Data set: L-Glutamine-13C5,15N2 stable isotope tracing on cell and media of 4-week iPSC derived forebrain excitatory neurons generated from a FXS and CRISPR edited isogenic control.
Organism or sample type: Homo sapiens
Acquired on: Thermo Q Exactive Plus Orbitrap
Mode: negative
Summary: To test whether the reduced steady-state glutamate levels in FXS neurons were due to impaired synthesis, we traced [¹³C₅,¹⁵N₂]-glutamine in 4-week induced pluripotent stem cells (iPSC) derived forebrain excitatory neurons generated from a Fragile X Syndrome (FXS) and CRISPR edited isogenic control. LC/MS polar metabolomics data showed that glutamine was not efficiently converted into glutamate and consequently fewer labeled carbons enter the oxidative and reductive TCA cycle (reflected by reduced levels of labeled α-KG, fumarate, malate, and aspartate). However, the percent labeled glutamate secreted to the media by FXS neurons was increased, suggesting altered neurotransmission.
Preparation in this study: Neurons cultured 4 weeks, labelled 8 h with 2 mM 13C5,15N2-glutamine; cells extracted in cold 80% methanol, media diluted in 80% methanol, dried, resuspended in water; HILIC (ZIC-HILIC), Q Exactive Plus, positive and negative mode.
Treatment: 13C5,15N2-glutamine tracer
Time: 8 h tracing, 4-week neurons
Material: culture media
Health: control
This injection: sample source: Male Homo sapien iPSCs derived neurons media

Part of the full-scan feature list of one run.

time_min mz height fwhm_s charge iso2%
8.58 88.039 3.0e6 21 1 -
8.58 114.018 1.9e6 16 1 -
8.58 136.043 1.5e6 11 - -
8.58 133.032 9.8e5 11 - -
8.58 115.002 9.5e5 27 1 6
8.60 174.048 8.4e5 26 - -
8.62 78.958 2.7e6 9 - -
8.62 150.052 1.1e6 4 - -
8.65 96.968 5.9e6 16 - -
8.65 182.058 4.9e6 20 - -
8.65 244.059 2.9e6 19 1 2
8.72 134.036 1.7e6 9 - -
8.72 160.061 1.3e6 20 1 -
8.74 133.032 2.1e6 14 - -
8.74 134.030 7.8e5 13 - -
8.77 132.029 8.6e6 13 - -
8.77 136.043 2.7e6 11 - -
8.77 133.026 2.5e6 14 - -
8.77 137.040 8.9e5 14 - -
8.81 94.979 5.1e6 6 - -
8.81 171.006 1.9e6 14 1 2
8.91 94.979 4.6e6 7 - -
8.91 426.023 7.9e5 16 1 11
8.93 147.029 2.9e6 20 - -
8.93 129.018 1.1e6 23 1 7
8.93 152.046 9.4e5 19 - -
8.96 191.019 1.2e6 26 - -
8.98 78.958 1.5e6 7 - -
8.98 210.028 1.1e6 16 1 -
9.01 607.073 1.6e6 14 - -
9.01 608.071 1.1e6 13 1 31
9.03 168.990 1.4e6 16 - -
9.05 94.979 4.3e6 6 - -
9.05 112.050 8.8e5 43 1 -
9.13 101.023 1.9e6 19 - -
9.15 145.013 2.8e6 16 - -
9.15 150.030 1.5e6 16 - -
9.18 137.027 8.0e5 6 - -
9.20 167.996 2.7e6 12 1 5
9.27 96.968 2.3e7 6 - -
9.27 78.958 9.9e6 7 - -
9.27 135.020 1.7e6 7 - -
9.30 106.040 9.4e6 9 1 2
9.30 140.011 6.6e6 17 1 -
9.30 107.035 4.6e6 6 1 -
9.30 109.039 2.6e6 13 - -
9.30 132.056 2.1e6 6 1 -
9.30 145.051 2.1e6 12 1 4
9.30 83.024 1.6e6 13 - -
9.30 131.035 1.4e6 10 - -
9.30 91.029 1.3e6 13 - -
9.30 148.051 1.2e6 12 - -
9.30 122.035 1.1e6 12 - -
9.30 118.040 1.0e6 10 - -
9.30 157.051 1.0e6 10 1 -
9.30 134.035 9.8e5 12 - -
9.30 130.040 9.7e5 10 - -
9.30 120.056 9.5e5 12 - -
9.30 136.051 9.4e5 6 - -
9.30 171.067 8.7e5 12 - -
9.30 92.024 8.5e5 13 - -
9.30 133.051 8.3e5 12 - -
9.34 78.958 2.1e7 9 - -
9.34 137.027 4.2e6 6 - -
9.34 115.002 1.9e6 7 - -
9.34 89.023 1.7e6 56 - -
9.42 96.968 5.4e7 12 1 1
9.42 176.935 1.3e7 17 - -
9.42 137.027 6.6e6 4 1 -
9.42 107.035 2.5e6 4 - -
9.42 292.924 2.1e6 23 - -
9.44 194.946 1.8e7 17 1 2
9.44 414.846 2.5e6 14 1 3
9.44 334.880 9.4e5 31 1 -
9.44 158.924 8.1e5 16 - -
9.46 78.958 2.0e7 9 - -
9.46 210.007 2.9e6 19 1 8
9.46 259.023 1.4e6 18 1 -
9.49 136.023 3.4e6 10 - -
9.49 512.823 9.7e5 16 - -
9.51 115.002 3.4e6 14 - -
9.51 119.016 9.7e5 17 - -
9.54 133.013 3.1e7 17 - -
9.54 137.027 8.5e6 7 - -
9.54 134.016 6.9e6 17 - -
9.54 135.020 6.6e6 14 - -
9.54 179.055 3.5e6 14 1 -
9.54 94.979 3.2e6 20 - -
9.54 116.006 8.2e5 17 - -
9.54 314.906 7.8e5 30 - -
9.61 96.968 2.8e7 10 - -
9.63 78.958 1.0e7 12 - -
9.68 106.040 1.2e7 4 1 3
9.68 109.039 3.9e6 7 1 -
9.68 132.056 2.9e6 7 1 -
9.68 83.024 2.6e6 7 1 -
9.68 121.051 1.1e6 7 - -
9.68 82.028 1.0e6 7 - -
9.68 124.050 7.8e5 7 - -
9.71 107.035 6.7e6 7 1 -
9.71 145.051 3.5e6 6 1 4
9.71 91.029 2.3e6 7 1 -
9.71 131.035 2.3e6 6 1 22
9.71 148.051 1.7e6 7 1 -
9.71 122.035 1.7e6 7 1 -
9.71 157.051 1.6e6 6 - -
9.71 130.040 1.5e6 6 1 8
9.71 134.035 1.5e6 7 1 4
9.71 118.040 1.5e6 6 - -
9.71 136.051 1.4e6 7 1 -
9.71 120.056 1.3e6 7 - -
9.71 92.024 1.3e6 7 - -
9.71 171.067 1.3e6 7 1 -
9.71 105.045 1.2e6 7 1 60
9.71 163.062 1.2e6 7 - -
9.71 133.051 1.2e6 7 - -
9.71 159.067 1.1e6 7 - -
9.71 90.008 1.0e6 6 - -
9.71 107.024 9.8e5 7 - -
9.71 123.055 9.7e5 7 - -
9.71 150.066 9.1e5 7 - -
9.71 175.062 9.0e5 7 - -
9.71 186.078 8.4e5 7 - -
9.71 147.067 7.8e5 7 - -
9.71 93.008 7.8e5 6 - -
9.75 96.968 1.6e7 12 - -
9.80 135.029 3.8e6 19 1 -
9.81 566.047 2.0e6 15 1 24
9.85 505.989 3.1e6 21 - -
9.85 565.049 2.9e6 15 - -
10.02 184.985 1.2e6 20 - -
10.04 259.023 9.1e5 17 1 -
10.07 106.040 7.5e6 9 - -
10.12 401.061 2.8e6 17 1 -
10.16 303.084 1.1e7 16 1 2
10.16 285.073 3.4e6 16 1 2
10.21 106.040 2.8e7 6 1 2
10.21 107.035 1.3e7 6 1 -
10.21 109.040 7.8e6 7 1 -
10.21 145.051 7.0e6 6 1 4
10.21 132.056 6.3e6 7 1 -
10.21 83.024 5.2e6 7 1 -
10.21 131.035 4.3e6 6 1 22
10.21 91.029 4.3e6 7 1 -
10.21 148.051 3.7e6 6 1 -
10.21 122.035 3.6e6 6 1 -
10.21 134.035 3.1e6 6 1 4
10.21 136.051 3.0e6 7 1 -
10.21 157.051 2.8e6 6 - -
10.21 118.040 2.7e6 6 - -
10.21 92.024 2.7e6 7 - -
10.21 163.062 2.7e6 6 1 6
10.21 120.056 2.6e6 6 1 -
10.21 133.051 2.5e6 6 - -
10.21 171.067 2.4e6 6 1 -
10.21 121.051 2.4e6 7 - -
10.21 130.040 2.4e6 6 - -
10.21 105.045 2.2e6 7 1 65
10.21 82.028 2.2e6 7 1 8
10.21 159.067 2.2e6 6 1 -
10.21 175.062 2.1e6 6 - -
10.21 107.024 2.0e6 6 - -
10.21 150.066 2.0e6 6 - -
10.21 186.078 1.9e6 7 - -
10.21 90.008 1.8e6 6 - -
10.21 189.078 1.7e6 6 - -
10.21 121.040 1.7e6 10 - -
10.21 147.067 1.6e6 6 1 11
10.21 123.055 1.6e6 7 - -
10.21 124.050 1.5e6 7 - -
10.21 108.019 1.5e6 7 - -
10.21 93.008 1.5e6 6 - -
10.21 81.044 1.5e6 13 - -
10.21 162.066 1.4e6 7 - -
10.21 187.062 1.4e6 6 - -
10.21 110.035 1.4e6 7 - -
10.21 149.046 1.4e6 6 - -
10.21 95.024 1.3e6 7 - -
10.21 172.062 1.3e6 6 - -
10.21 202.073 1.3e6 6 - -
10.21 144.056 1.2e6 6 - -
10.21 198.078 1.2e6 6 - -
10.21 160.051 1.2e6 6 - -
10.21 82.040 1.2e6 7 - -
10.21 177.077 1.2e6 6 - -
10.21 173.046 1.1e6 6 - -
10.21 98.023 1.1e6 29 - -
10.21 146.035 1.1e6 6 - -
10.21 119.024 1.1e6 6 - -
10.21 173.082 1.0e6 6 - -
10.21 146.071 1.0e6 6 - -
10.21 137.035 9.9e5 6 - -
10.21 184.062 9.8e5 6 - -
10.21 125.035 9.8e5 6 - -
10.21 138.066 9.6e5 6 - -
10.21 116.024 9.6e5 6 - -
10.21 214.073 9.4e5 6 - -
10.21 201.078 9.3e5 6 - -
10.21 190.073 9.3e5 6 - -
10.21 97.039 9.0e5 6 - -
